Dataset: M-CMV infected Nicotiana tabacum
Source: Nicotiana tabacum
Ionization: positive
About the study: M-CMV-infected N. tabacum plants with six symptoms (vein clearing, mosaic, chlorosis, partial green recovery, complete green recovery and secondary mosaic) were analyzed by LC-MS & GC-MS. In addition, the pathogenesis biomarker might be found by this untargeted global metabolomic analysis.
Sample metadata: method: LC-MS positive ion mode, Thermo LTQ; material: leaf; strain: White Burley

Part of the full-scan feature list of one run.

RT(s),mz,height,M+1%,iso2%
277,504.6,2.1e4,-,-
277,508.9,1.8e4,-,-
277,591.5,1.5e4,-,-
277,440.1,6.0e4,27,-
277,254.2,3.1e4,-,-
277,240.2,2.1e4,-,-
277,342.4,1.6e4,-,-
278,431.6,4.3e4,-,-
278,207.1,4.0e4,-,-
278,299.1,1.4e4,-,-
278,230.2,4.8e4,-,-
278,880.0,2.3e4,-,-
278,438.1,2.3e4,-,-
278,370.3,1.9e4,-,-
278,267.2,1.8e4,-,-
278,537.4,1.5e4,-,-
278,473.5,5.4e4,34,10
278,703.1,2.5e4,-,-
278,395.3,2.5e4,-,-
278,372.1,2.4e4,-,-
278,504.2,2.0e4,-,-
278,510.0,1.6e4,-,-
278,344.3,1.6e4,-,-
278,282.1,1.4e4,-,-
278,521.1,1.3e4,-,-
279,391.1,5.4e4,39,27
279,388.1,5.4e4,-,-
279,473.2,3.8e4,49,-
279,387.5,3.5e4,-,-
279,291.1,2.8e4,-,-
279,393.2,2.2e4,-,-
279,373.3,2.2e4,-,-
279,761.5,2.1e4,46,-
279,518.2,1.9e4,-,-
279,519.2,1.6e4,-,-
279,238.3,1.5e4,-,-
279,327.2,1.4e4,-,-
279,396.4,1.4e4,-,-
279,328.2,1.3e4,-,-
279,563.3,1.1e4,-,-
279,273.3,2.6e4,-,-
279,320.2,2.0e4,-,-
279,538.3,1.7e4,-,-
279,881.1,1.7e4,-,-
279,585.5,1.6e4,-,-
279,297.1,1.5e4,-,-
279,274.3,1.2e4,-,-
280,261.2,4.1e4,-,-
280,192.2,2.6e4,-,-
280,295.4,2.5e4,-,-
280,543.4,1.8e4,-,-
280,697.4,1.3e4,-,-
280,262.2,1.3e4,-,-
280,294.3,1.2e4,-,-
280,337.3,5.5e4,36,-
280,316.2,3.3e4,-,-
280,224.2,2.7e4,-,-
280,194.1,2.6e4,-,-
280,335.2,2.5e4,-,-
280,645.3,2.0e4,-,-
280,119.0,1.9e4,-,-
280,270.3,1.9e4,-,-
280,442.2,1.8e4,-,-
280,856.2,1.7e4,-,-
280,815.7,1.7e4,35,-
280,649.5,1.6e4,52,-
280,284.3,1.5e4,-,-
280,360.2,1.5e4,-,-
280,644.2,1.5e4,-,-
280,734.3,1.3e4,-,-
280,470.3,1.3e4,-,-
280,358.3,1.2e4,-,-
281,269.3,5.6e4,-,-
281,313.4,4.1e4,-,-
281,157.1,1.8e4,-,-
281,285.3,1.4e4,-,-
281,82.3,1.4e4,-,-
281,80.2,1.2e4,-,-
281,322.3,1.2e4,-,-
281,401.2,1.1e4,-,-
281,809.3,1.5e4,-,-
281,271.3,1.5e4,-,-
281,431.2,1.4e4,-,-
281,403.3,1.3e4,-,-
281,515.6,1.2e4,-,-
282,471.4,4.2e4,38,-
282,465.4,1.6e4,-,-
282,436.2,2.4e4,-,-
282,441.4,1.4e4,-,-
282,733.8,1.3e4,-,-
282,389.3,6.1e4,-,-
282,390.4,3.8e4,-,-
282,236.1,3.6e4,-,-
282,104.0,3.0e4,-,-
282,174.1,2.3e4,-,-
282,411.4,1.6e4,-,-
282,402.2,1.5e4,-,-
283,479.5,3.3e4,-,-
283,474.2,2.7e4,-,-
283,840.7,1.8e4,-,-
283,525.5,1.3e4,-,-
283,576.2,1.3e4,-,-
283,669.5,1.2e4,-,-
283,523.4,1.9e4,-,-
284,295.9,3.7e4,-,-
284,300.2,2.5e4,-,-
284,361.4,2.1e4,-,-
284,191.1,1.8e4,-,-
284,245.2,1.6e4,-,-
284,339.4,4.7e4,-,-
284,338.3,3.1e4,-,-
284,476.3,1.8e4,34,-
284,343.3,1.6e4,-,-
284,345.3,1.2e4,-,-
285,540.2,2.7e4,-,-
285,344.3,2.4e4,-,-
285,545.6,2.0e4,-,-
285,317.3,1.9e4,-,-
285,588.1,1.8e4,59,-
285,688.5,1.6e4,-,-
285,687.4,1.4e4,-,-
285,505.3,1.3e4,-,-
285,538.3,1.2e4,-,-
285,258.2,1.3e4,-,-
285,539.4,1.3e4,-,-
285,569.4,1.3e4,50,-
286,498.6,1.5e4,-,-
286,520.0,1.3e4,-,-
286,804.7,6.8e4,-,-
286,118.0,3.1e4,-,-
286,820.1,1.9e4,80,-
286,849.5,1.6e4,-,-
286,413.5,1.5e4,-,-
286,835.1,1.2e4,-,-
286,831.8,1.2e4,-,-
286,506.5,1.2e4,-,-
286,442.1,2.3e4,-,-
286,822.5,2.2e4,34,-
286,419.1,1.7e4,-,-
286,671.5,1.1e4,-,-
287,105.1,4.2e4,-,-
287,479.4,3.4e4,27,20
287,567.5,2.2e4,-,-
287,566.5,1.8e4,-,-
287,473.7,1.4e4,-,-
287,100.0,1.1e4,-,-
287,218.1,3.8e4,-,-
287,195.1,3.6e4,-,-
287,263.3,3.0e4,28,-
287,474.4,1.9e4,-,-
287,880.0,1.8e4,78,-
287,358.3,1.1e4,-,-
288,427.4,4.8e4,38,-
288,837.5,2.6e4,-,-
288,421.6,1.8e4,-,-
288,489.6,1.3e4,-,-
288,691.7,1.3e4,-,-
288,517.7,1.3e4,-,-
288,686.2,1.6e4,-,-
289,851.1,6.3e4,50,-
289,873.6,3.6e4,-,-
289,593.5,1.3e4,-,-
289,823.1,1.2e4,-,-
289,906.2,2.7e4,-,-
289,527.5,1.9e4,-,-
289,736.7,1.6e4,-,-
289,823.9,1.2e4,-,-
289,701.3,6.9e4,46,12
289,293.2,6.5e4,-,-
289,385.4,3.2e4,-,-
289,404.0,2.7e4,-,-
289,393.2,2.6e4,-,-
289,384.5,2.0e4,-,-
289,382.2,1.6e4,-,-
289,715.5,1.6e4,-,-
289,307.2,1.5e4,-,-
289,931.5,1.4e4,-,-
289,415.1,1.4e4,-,-
289,725.8,1.3e4,-,-
289,720.7,1.2e4,-,-
289,524.1,1.2e4,-,-
290,681.1,6.4e4,-,-
290,373.3,4.4e4,-,-
290,212.5,4.4e4,-,-
290,220.1,3.9e4,-,-
290,628.7,3.3e4,-,-
290,387.4,3.0e4,-,-
290,454.3,2.5e4,-,-
290,409.3,2.0e4,-,-
290,721.5,2.0e4,-,-
290,695.3,2.0e4,-,-
290,406.3,1.8e4,-,-
290,671.2,1.8e4,-,-
290,688.5,1.7e4,-,-
290,410.3,1.6e4,-,-
290,355.7,1.5e4,-,-
290,723.6,1.4e4,-,-
290,117.1,1.3e4,-,-
290,800.5,1.2e4,-,-
290,522.2,1.1e4,-,-
290,673.4,4.1e4,-,-
290,315.4,4.0e4,-,-
290,523.0,1.2e4,-,-
290,776.5,1.2e4,-,-
291,505.5,2.3e4,-,-
291,272.3,2.2e4,-,-
291,504.5,2.1e4,-,-
291,501.7,1.7e4,-,-
291,506.5,1.4e4,-,-
291,491.2,1.4e4,-,-
291,500.3,1.3e4,-,-
291,980.5,1.3e4,-,-
291,669.3,1.2e4,55,-
291,528.5,1.1e4,-,-
291,663.9,1.1e4,-,-
291,472.7,2.3e4,-,-
291,260.2,1.7e4,-,-
291,435.5,1.5e4,-,-
291,461.6,1.2e4,-,-
291,903.8,1.2e4,-,-
291,480.2,1.1e4,-,-
291,456.1,2.4e4,-,-
291,173.1,2.1e4,-,-
291,531.7,1.7e4,-,-
291,691.6,1.3e4,-,-
291,809.2,1.2e4,-,-
292,588.3,5.1e4,26,15
292,295.3,3.6e4,-,-
292,593.5,2.8e4,51,-
292,589.2,1.7e4,46,-
292,935.6,1.6e4,-,-
292,892.1,1.5e4,-,-
292,464.1,1.5e4,-,-
292,334.4,1.4e4,-,-
292,162.1,1.4e4,-,-
293,812.6,2.8e4,-,-
293,450.4,2.4e4,-,-
293,509.2,2.4e4,-,-
293,445.2,2.2e4,-,-
293,440.3,1.4e4,-,-
293,294.3,1.2e4,-,-
293,906.7,1.1e4,-,-
293,250.2,5.0e4,-,-
293,129.1,2.2e4,-,-
293,540.4,1.7e4,-,-
293,541.3,1.3e4,-,-
293,441.2,2.0e4,-,-
293,909.6,1.9e4,-,-
293,175.1,1.4e4,-,-
293,436.4,1.4e4,-,-
294,885.8,1.4e4,-,-
294,331.3,3.6e4,-,-
294,731.6,2.4e4,-,-
294,726.4,1.8e4,-,-
294,957.8,1.5e4,-,-
295,286.4,4.3e4,-,-
295,377.4,2.4e4,-,-
295,263.3,1.9e4,-,-
295,252.2,1.4e4,-,-
295,909.0,1.2e4,-,-
295,505.3,1.2e4,-,-
295,340.1,6.6e4,-,-
295,307.3,3.9e4,-,-
295,904.2,2.0e4,61,-
296,223.2,6.8e4,-,-
296,322.2,2.2e4,-,-
296,523.4,1.6e4,-,-
296,295.9,3.7e4,-,-
296,529.5,2.9e4,35,-
296,224.2,2.1e4,-,-
296,524.1,2.1e4,-,-
296,413.3,2.0e4,-,-
296,408.3,1.5e4,-,-
296,831.8,1.4e4,-,-
296,817.5,1.4e4,-,-
296,763.1,1.2e4,-,-
297,387.5,5.9e4,-,-
297,313.3,5.1e4,-,-
297,502.2,3.9e4,-,-
297,630.1,3.3e4,-,-
297,927.3,3.2e4,-,-
297,773.7,2.7e4,-,-
297,417.4,1.9e4,-,-
297,747.4,1.7e4,-,-
297,459.4,1.6e4,-,-
297,620.5,1.3e4,-,-
297,733.6,5.9e4,-,-
297,794.5,4.5e4,-,-
297,796.2,4.4e4,-,-
297,418.2,3.9e4,-,-
297,375.4,3.9e4,-,-
297,683.9,3.6e4,26,-
297,677.7,2.9e4,-,-
297,373.4,2.4e4,-,-
297,425.3,2.3e4,-,-
297,432.3,2.3e4,-,-
297,474.4,2.3e4,44,-
297,368.2,2.1e4,-,-
297,419.2,2.0e4,-,-
297,447.3,2.0e4,-,-
297,443.4,1.9e4,-,-
297,810.7,1.9e4,-,-
297,433.4,1.9e4,-,-
297,813.5,1.8e4,-,-
297,263.3,1.7e4,-,-
297,681.6,1.6e4,-,-
297,420.6,1.5e4,-,-
297,452.5,1.4e4,-,-
297,589.3,1.4e4,-,-
297,727.4,1.4e4,-,-
297,719.6,1.2e4,-,-
297,421.3,1.2e4,-,-
297,728.5,1.2e4,-,-
297,879.1,1.1e4,-,-
297,460.4,1.1e4,-,-
298,734.3,6.6e4,32,-
298,446.3,2.8e4,-,-
298,788.6,2.3e4,-,-
298,705.3,2.3e4,-,-
298,691.5,2.2e4,59,-
298,554.6,2.2e4,-,-
298,822.8,2.2e4,-,-
298,370.3,2.1e4,-,-
298,455.4,2.0e4,-,-
298,611.1,1.9e4,-,-
298,402.4,1.8e4,-,-
298,684.3,1.6e4,60,-
298,746.6,1.5e4,-,-
298,555.6,1.3e4,-,-
298,768.1,1.2e4,-,-
298,834.8,1.1e4,-,-
298,372.3,4.2e4,-,-
298,686.6,2.9e4,-,-
298,593.5,2.0e4,-,-
298,247.3,2.0e4,-,-
298,762.5,1.7e4,-,-
298,675.7,1.3e4,-,-
298,451.3,1.3e4,-,-
298,471.2,1.2e4,-,-
298,652.9,1.1e4,-,-
298,401.4,3.8e4,-,-
298,547.5,3.1e4,-,-
298,599.4,3.0e4,49,-
298,542.2,2.8e4,-,-
298,543.3,2.3e4,-,-
298,988.6,2.2e4,-,-
298,396.3,1.6e4,-,-
298,723.5,1.3e4,-,-
298,792.5,1.2e4,-,-
299,569.5,2.3e4,47,-
299,588.3,2.3e4,-,-
299,186.3,2.2e4,-,-
299,248.3,2.0e4,-,-
299,190.1,1.9e4,-,-
299,564.1,1.6e4,-,-
299,844.5,1.3e4,61,-
299,521.2,1.2e4,-,-
299,427.4,1.1e4,-,-
299,308.4,1.8e4,-,-
299,628.5,1.8e4,-,-
299,583.6,1.7e4,-,-
299,485.2,1.3e4,-,-
300,501.6,3.4e4,-,-
300,242.3,2.6e4,-,-
300,295.2,2.6e4,-,-
300,342.2,2.3e4,-,-
300,844.2,1.8e4,-,-
300,468.4,1.2e4,-,-
300,317.4,6.6e4,-,-
300,235.1,4.6e4,-,-
300,910.6,3.4e4,-,-
300,617.5,3.2e4,40,25
300,258.3,3.0e4,-,-
300,92.1,1.5e4,-,-
300,538.3,1.2e4,-,-
300,575.2,1.1e4,-,-
301,300.4,3.3e4,-,-
301,879.6,2.6e4,-,-
301,299.4,2.5e4,-,-
301,612.3,2.0e4,51,-
301,996.2,1.8e4,-,-
301,633.4,1.8e4,-,-
301,233.1,1.7e4,-,-
301,457.3,1.5e4,-,-
301,906.3,1.4e4,-,-
301,487.4,1.3e4,-,-
301,611.5,1.2e4,-,-
301,266.1,6.5e4,-,-
301,461.4,2.7e4,-,-
301,525.4,2.7e4,42,-
301,520.1,2.5e4,-,-
301,505.4,2.0e4,-,-
301,867.9,1.9e4,-,-
301,812.5,1.8e4,-,-
301,358.2,1.5e4,-,-
301,527.4,1.2e4,-,-
301,818.6,1.1e4,-,-
302,271.3,4.7e4,-,-
302,322.2,2.1e4,-,-
302,815.8,1.9e4,60,-
